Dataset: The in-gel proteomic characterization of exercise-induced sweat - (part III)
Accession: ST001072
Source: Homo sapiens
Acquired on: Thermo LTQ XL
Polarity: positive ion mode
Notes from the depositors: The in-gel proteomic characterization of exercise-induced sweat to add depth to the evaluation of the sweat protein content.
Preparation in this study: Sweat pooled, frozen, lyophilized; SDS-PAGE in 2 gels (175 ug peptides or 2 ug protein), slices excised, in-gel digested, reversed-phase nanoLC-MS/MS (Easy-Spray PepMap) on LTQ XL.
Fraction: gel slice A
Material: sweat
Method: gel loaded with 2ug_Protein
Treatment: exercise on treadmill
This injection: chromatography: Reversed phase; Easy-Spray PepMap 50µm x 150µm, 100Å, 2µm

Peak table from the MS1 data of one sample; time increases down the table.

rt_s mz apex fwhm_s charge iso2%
2731 917.475 1.1e4 41 - -
2731 901.263 7.7e3 142 - -
2740 1036.557 2.8e4 89 - -
2740 928.985 2.7e4 123 - -
2740 1112.085 1.6e4 50 - -
2740 949.657 1.4e4 67 - -
2740 973.481 1.3e4 122 - -
2740 931.645 1.2e4 33 - -
2740 1131.330 1.1e4 84 - -
2740 710.838 1.0e4 117 - -
2748 1135.988 1.3e4 75 - -
2748 998.518 9.2e3 75 - -
2748 949.489 6.2e3 33 - -
2756 1354.058 4.5e4 34 - -
2756 1353.857 3.7e4 25 - -
2756 1354.459 3.6e4 25 - -
2756 1034.539 1.7e4 66 - -
2756 1025.941 1.5e4 50 - -
2756 1129.919 1.0e4 58 - -
2756 946.490 7.5e3 59 - -
2765 371.011 4.0e4 58 - -
2765 930.090 2.6e4 25 - -
2765 1141.600 2.4e4 25 - -
2765 760.733 1.8e4 34 - -
2765 1119.379 1.4e4 84 - -
2765 1129.584 1.1e4 92 - -
2773 946.657 3.8e4 50 3 -
2773 1044.946 3.7e4 25 - -
2773 1044.746 3.7e4 34 - -
2773 1044.545 3.3e4 25 - -
2773 1050.150 2.0e4 75 - -
2773 1044.344 1.9e4 25 - -
2773 1136.387 1.6e4 58 - -
2773 1045.146 1.6e4 41 - -
2773 1136.189 1.5e4 92 - -
2773 1061.352 1.3e4 41 - -
2773 949.824 1.2e4 100 - -
2773 1061.751 1.1e4 75 - -
2773 1136.589 9.9e3 108 - -
2782 1201.373 1.7e4 42 2 -
